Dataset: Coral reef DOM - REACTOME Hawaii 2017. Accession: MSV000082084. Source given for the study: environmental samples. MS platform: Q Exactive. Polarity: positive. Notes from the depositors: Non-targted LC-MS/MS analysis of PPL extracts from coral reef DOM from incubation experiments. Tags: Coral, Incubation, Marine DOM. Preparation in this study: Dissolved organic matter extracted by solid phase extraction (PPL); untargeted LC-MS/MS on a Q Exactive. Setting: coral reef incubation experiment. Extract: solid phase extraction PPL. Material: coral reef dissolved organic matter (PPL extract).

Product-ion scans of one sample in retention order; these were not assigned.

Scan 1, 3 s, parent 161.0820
78.0341 (2), 79.0292 (11), 80.0496 (3), 81.0449 (2), 92.0495 (11), 93.0447 (58), 94.0401 (3), 94.0525 (4), 95.0603 (16), 96.0443 (26), 105.0447 (4), 107.0604 (6), 108.0556 (6), 110.0601 (3), 111.0554 (10), 119.0604 (22), 120.0556 (88), 121.0634 (25), 134.0713 (19), 136.0501 (5), 144.0557 (3), 146.0590 (3), 161.0823 (100)

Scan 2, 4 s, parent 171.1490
80.7166 (1), 83.0857 (13), 89.0710 (67), 103.7804 (1), 171.1492 (100)

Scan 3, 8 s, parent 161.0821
79.0292 (10), 80.0496 (2), 81.0449 (3), 92.0496 (9), 93.0447 (60), 94.0400 (3), 94.0525 (3), 95.0603 (19), 96.0444 (26), 105.0449 (4), 107.0604 (6), 108.0555 (8), 110.0600 (2), 111.0553 (10), 119.0604 (21), 120.0556 (94), 121.0634 (27), 134.0712 (18), 136.0507 (6), 137.0583 (2), 144.0555 (3), 161.0823 (100)

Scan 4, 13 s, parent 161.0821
78.0339 (2), 79.0292 (10), 79.0417 (2), 80.0495 (3), 81.0448 (3), 92.0495 (12), 93.0448 (62), 94.0398 (3), 94.0525 (4), 95.0603 (17), 96.0444 (26), 105.0446 (4), 107.0603 (7), 108.0556 (7), 110.0599 (3), 111.0553 (12), 119.0604 (21), 120.0556 (91), 121.0635 (27), 134.0713 (21), 136.0508 (5), 137.0586 (2), 144.0555 (3), 146.0587 (2), 161.0823 (100)

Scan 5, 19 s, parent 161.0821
78.0339 (2), 79.0292 (13), 80.0495 (4), 81.0449 (2), 92.0494 (10), 93.0447 (63), 94.0401 (3), 94.0524 (3), 95.0604 (19), 96.0443 (25), 105.0448 (5), 107.0604 (6), 108.0556 (8), 110.0602 (4), 111.0553 (11), 119.0604 (21), 120.0556 (96), 121.0634 (28), 134.0712 (19), 136.0504 (5), 144.0557 (3), 146.0585 (2), 161.0822 (100)

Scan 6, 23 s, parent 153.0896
83.0606 (3), 94.0526 (6), 110.0713 (100), 111.0794 (9), 126.0424 (11), 153.0900 (4)

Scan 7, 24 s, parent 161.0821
78.0340 (3), 79.0293 (12), 80.0497 (4), 81.0448 (2), 92.0495 (11), 93.0447 (58), 94.0400 (4), 94.0526 (3), 95.0604 (19), 96.0443 (24), 105.0447 (4), 107.0603 (6), 108.0555 (6), 110.0599 (3), 111.0553 (10), 119.0604 (20), 120.0556 (91), 121.0634 (25), 134.0712 (19), 136.0506 (4), 144.0556 (3), 146.0587 (2), 161.0823 (100)

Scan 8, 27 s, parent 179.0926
95.0604 (34), 110.0712 (2), 120.0555 (7), 137.0823 (100), 161.0823 (7), 179.0933 (25)

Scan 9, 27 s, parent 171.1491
83.0855 (11), 89.0710 (63), 111.0434 (2), 163.0402 (2), 171.1492 (100)

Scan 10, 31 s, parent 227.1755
83.0857 (2), 100.1120 (100), 155.9743 (2), 203.9391 (9), 208.9431 (3), 209.1647 (32), 227.1756 (45)

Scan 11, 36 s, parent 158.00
78.9972 (10), 97.0076 (43), 106.9919 (49), 125.0025 (100), 158.0025 (2)

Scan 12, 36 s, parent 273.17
90.9767 (100), 204.9572 (13), 273.1670 (69)

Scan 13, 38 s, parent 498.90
77.0989 (3), 187.1114 (3), 203.0537 (3), 347.0958 (49), 365.1060 (13), 379.0790 (6), 379.1222 (100), 413.4166 (4)

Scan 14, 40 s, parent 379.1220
98.0603 (2), 111.0443 (3), 126.0549 (2), 128.0704 (2), 135.0442 (3), 138.0550 (3), 170.0816 (3), 217.1049 (10), 347.0953 (96), 361.1081 (14), 361.1497 (2), 379.1204 (100)

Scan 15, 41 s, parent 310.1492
83.0494 (12), 84.0446 (19), 85.0286 (20), 87.0442 (19), 88.0757 (11), 95.0494 (11), 97.0286 (12), 98.0602 (19), 99.0439 (11), 111.0439 (12), 112.0758 (13), 113.0597 (15), 116.0707 (32), 123.0441 (10), 124.1121 (15), 126.0551 (6), 127.0391 (12), 129.0546 (10), 130.0864 (55), 131.0702 (12), 136.0755 (10), 146.0812 (22), 164.0708 (12), 165.0546 (10), 178.1074 (9), 180.1021 (11), 192.1386 (12), 242.1034 (6), 250.1436 (15), 260.1122 (16), 264.1610 (11), 264.8680 (11), 274.1287 (18), 278.1243 (38), 292.1381 (100), 293.1157 (12)

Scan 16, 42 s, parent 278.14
126.0915 (1), 160.1125 (1), 163.0867 (1), 214.1230 (1), 216.1388 (1), 218.1183 (1), 232.0985 (1), 232.1331 (2), 234.1498 (1), 242.1178 (1), 250.1082 (1), 260.1285 (3), 260.1661 (1), 261.1256 (1), 278.1390 (100)

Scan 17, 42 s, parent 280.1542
101.0598 (1), 134.0965 (2), 182.1179 (1), 192.1020 (1), 194.0811 (1), 206.1184 (1), 216.1392 (1), 218.1176 (1), 220.1330 (1), 234.1123 (1), 234.1491 (2), 262.1034 (2), 262.1461 (1), 262.1810 (1), 280.1543 (100)

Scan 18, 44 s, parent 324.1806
85.0287 (1), 115.0756 (1), 160.0970 (1), 192.1019 (1), 252.1228 (1), 264.1233 (1), 264.1591 (2), 278.1398 (1), 280.1578 (1), 280.1908 (1), 306.0988 (1), 306.1410 (1), 306.1701 (2), 306.2037 (1), 307.1300 (2), 324.1810 (100)

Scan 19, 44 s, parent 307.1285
81.0337 (1), 83.0494 (1), 85.0287 (6), 87.0441 (1), 97.0285 (8), 97.0650 (1), 99.0440 (1), 109.0282 (1), 109.0648 (1), 111.0438 (1), 113.0596 (1), 115.0757 (3), 127.0392 (13), 142.0503 (1), 145.0497 (9), 152.0709 (1), 154.0863 (1), 201.1023 (1), 217.0972 (1), 219.1136 (1), 229.0969 (2), 243.1136 (1), 245.0947 (1), 245.1039 (1), 245.1284 (7), 247.1131 (1), 261.0862 (1), 261.1242 (3), 263.1045 (1), 263.1385 (2), 263.1790 (1), 271.1072 (1), 289.0837 (3), 289.1181 (19), 289.1529 (3), 307.1290 (100)

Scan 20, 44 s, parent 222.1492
79.0545 (1), 84.0444 (1), 91.0542 (1), 98.0600 (4), 105.0699 (1), 107.0855 (11), 116.0706 (14), 126.0548 (1), 138.0552 (2), 144.0652 (1), 178.1229 (1), 186.0762 (1), 204.0855 (1), 204.1030 (1), 204.1384 (1), 222.1491 (100)

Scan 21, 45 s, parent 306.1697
84.0809 (1), 96.0807 (2), 98.0599 (1), 129.0183 (2), 130.0868 (1), 148.0964 (1), 150.0542 (1), 186.0846 (1), 218.1171 (1), 260.1286 (1), 262.1799 (1), 274.1431 (2), 288.1273 (1), 288.1606 (1), 306.1698 (100)

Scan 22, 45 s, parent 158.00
78.9972 (10), 97.0076 (42), 106.9920 (47), 125.0026 (100), 158.0030 (2)

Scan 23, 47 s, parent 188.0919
82.0654 (12), 83.0494 (35), 84.0446 (54), 85.0285 (27), 86.0602 (10), 98.0602 (7), 100.0758 (4), 110.0602 (20), 111.0441 (72), 126.0551 (40), 128.0707 (100), 129.0548 (10), 146.0813 (13), 152.0710 (10), 170.0813 (39), 188.0918 (18)

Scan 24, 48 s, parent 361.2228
129.0183 (100), 139.0026 (4), 157.0135 (7), 185.0809 (49)

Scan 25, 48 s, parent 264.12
91.8931 (3), 115.0755 (7), 202.7829 (3), 246.1121 (13), 264.1229 (100)

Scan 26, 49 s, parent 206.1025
82.0650 (8), 83.0493 (21), 84.0446 (27), 85.0285 (14), 86.0603 (9), 97.0283 (2), 98.0599 (3), 100.0758 (3), 110.0602 (19), 111.0441 (55), 114.0548 (7), 115.0754 (2), 126.0551 (28), 128.0707 (100), 128.9504 (3), 129.0545 (7), 146.0813 (25), 152.0707 (11), 156.0651 (5), 164.0919 (2), 170.0813 (87), 182.9906 (2), 188.0918 (37), 188.1281 (2), 206.1011 (7)

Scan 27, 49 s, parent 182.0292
80.9452 (3), 116.9662 (15), 130.9819 (17), 144.9975 (12), 156.9976 (9), 159.0132 (100), 176.9733 (4)

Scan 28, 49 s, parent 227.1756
83.0858 (6), 100.1121 (100), 209.1652 (33), 227.1758 (42)

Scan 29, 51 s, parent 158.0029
78.9972 (10), 97.0077 (42), 98.0602 (2), 106.9920 (49), 125.0026 (100)

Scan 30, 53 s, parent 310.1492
83.0494 (6), 84.0446 (19), 85.0285 (20), 86.0605 (4), 87.0441 (27), 88.0759 (12), 95.0491 (5), 97.0284 (7), 98.0602 (12), 99.0442 (10), 111.0441 (10), 113.0599 (13), 115.0392 (5), 116.0706 (25), 123.0441 (4), 126.0552 (5), 127.0394 (11), 128.0706 (5), 130.0866 (43), 131.0702 (11), 137.0599 (5), 140.0711 (5), 146.0814 (31), 148.0964 (5), 165.0544 (5), 169.0505 (5), 210.0770 (4), 224.0928 (5), 242.1024 (6), 256.1172 (4), 260.1131 (18), 264.8686 (26), 274.1291 (23), 278.1232 (13), 292.1074 (5), 292.1384 (100)

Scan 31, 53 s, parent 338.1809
83.0493 (19), 84.0446 (14), 85.0285 (18), 86.0602 (7), 87.0443 (16), 88.0758 (38), 97.0285 (18), 98.0602 (42), 99.0442 (7), 100.0757 (16), 111.0440 (17), 112.0754 (25), 114.0912 (7), 115.0388 (7), 116.0708 (17), 118.0863 (75), 121.0285 (19), 126.0547 (21), 127.0395 (11), 128.0708 (22), 132.1026 (29), 138.0552 (8), 142.0864 (33), 144.0657 (13), 144.1019 (15), 156.1020 (7), 160.0969 (69), 170.0815 (18), 174.1127 (100), 181.0497 (8), 188.0914 (22), 192.1232 (29), 211.0605 (7), 302.1199 (13), 320.1314 (16), 320.1700 (22)

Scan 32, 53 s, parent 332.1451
84.0446 (18), 85.0284 (4), 98.0600 (4), 98.9479 (3), 102.0552 (27), 130.0502 (48), 138.0553 (5), 140.0705 (5), 149.0594 (4), 168.0656 (32), 170.0820 (4), 185.0928 (7), 203.1028 (19), 213.0863 (6), 214.0715 (13), 225.0439 (4), 231.0977 (89), 261.7606 (4), 270.0976 (3), 314.1360 (14), 332.1479 (100)

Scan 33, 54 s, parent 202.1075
75.0443 (25), 82.0653 (14), 83.0493 (44), 84.0445 (52), 85.0287 (5), 86.0601 (19), 88.0757 (5), 96.0442 (5), 96.0809 (13), 97.0078 (4), 97.0648 (31), 98.0601 (59), 99.0441 (62), 100.0758 (20), 102.0913 (9), 110.0601 (44), 111.0441 (68), 115.0755 (4), 124.0756 (22), 125.0597 (38), 126.0550 (24), 128.0706 (100), 130.0081 (10), 140.0707 (63), 142.0501 (11), 142.0866 (61), 143.0707 (20), 148.0187 (11), 152.0701 (16), 158.0814 (6), 160.0971 (9), 166.0864 (14), 170.0812 (38), 179.0133 (5), 184.0973 (39), 202.1074 (94)

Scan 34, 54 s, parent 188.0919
75.0440 (4), 82.0655 (9), 83.0493 (33), 84.0446 (88), 85.0287 (21), 86.0604 (17), 86.0968 (4), 87.0443 (3), 88.0757 (3), 89.1062 (2), 96.0444 (16), 97.0284 (15), 98.0599 (6), 99.0438 (4), 100.0758 (10), 105.0550 (2), 110.0603 (23), 111.0442 (63), 112.0752 (3), 114.0550 (33), 124.0392 (2), 124.0757 (4), 126.0551 (46), 128.0706 (100), 128.1073 (3), 129.0546 (14), 138.0554 (4), 140.0711 (3), 142.0504 (2), 142.0861 (6), 146.0816 (20), 152.0711 (8), 156.0657 (16), 170.0450 (3), 170.0814 (38), 188.0917 (53)

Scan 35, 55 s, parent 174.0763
84.0445 (29), 85.0284 (3), 86.0602 (18), 88.0758 (17), 96.0443 (25), 97.0285 (10), 98.0602 (6), 100.0394 (20), 100.0759 (6), 110.0602 (3), 111.0444 (3), 112.0758 (4), 114.0551 (38), 115.0391 (7), 126.0551 (40), 128.0706 (100), 129.9533 (2), 132.0657 (74), 142.0499 (23), 142.0869 (3), 151.0179 (3), 156.0658 (37), 174.0762 (27)

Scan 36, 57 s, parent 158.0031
78.9973 (10), 97.0077 (41), 106.9920 (48), 125.0026 (100), 158.0031 (2)

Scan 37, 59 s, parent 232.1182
83.0493 (28), 84.0445 (54), 85.0286 (38), 86.0602 (7), 87.0442 (24), 95.0492 (100), 96.0445 (7), 97.0650 (21), 98.0604 (29), 99.0440 (12), 102.0550 (24), 109.0653 (10), 110.0605 (10), 111.0443 (25), 113.0599 (13), 114.0549 (10), 125.0599 (35), 126.0551 (57), 128.0709 (12), 137.0593 (14), 138.0557 (23), 140.0707 (52), 141.0558 (9), 152.0722 (7), 154.0867 (32), 155.0349 (8), 155.0705 (58), 158.0815 (31), 168.0659 (7), 172.0974 (37), 182.0816 (33), 196.0980 (7), 200.0918 (22), 208.9559 (24), 214.1072 (64), 232.1145 (71)

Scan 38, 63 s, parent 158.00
78.9972 (9), 97.0077 (41), 106.9920 (51), 125.0026 (100), 158.0032 (2)

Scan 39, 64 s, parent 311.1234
81.0702 (5), 83.0493 (100), 85.0283 (3), 87.0442 (15), 97.0289 (3), 101.0596 (14), 109.0649 (3), 127.0756 (4), 129.0911 (4), 140.0710 (5), 141.0911 (21), 159.1020 (4), 164.0708 (3), 177.0563 (4), 179.1184 (3), 204.0653 (4), 204.1020 (3), 206.0819 (4), 235.1552 (3), 248.0906 (3), 249.1232 (4), 249.1622 (3), 251.1022 (4), 265.1199 (14), 272.8098 (4), 275.1035 (12), 293.1134 (32), 293.1466 (9), 294.1021 (3), 311.1245 (94)

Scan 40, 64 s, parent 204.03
126.0551 (4), 138.0555 (2), 153.0162 (5), 171.0266 (13), 173.0060 (5), 181.0109 (100), 182.9903 (18), 204.0269 (3)
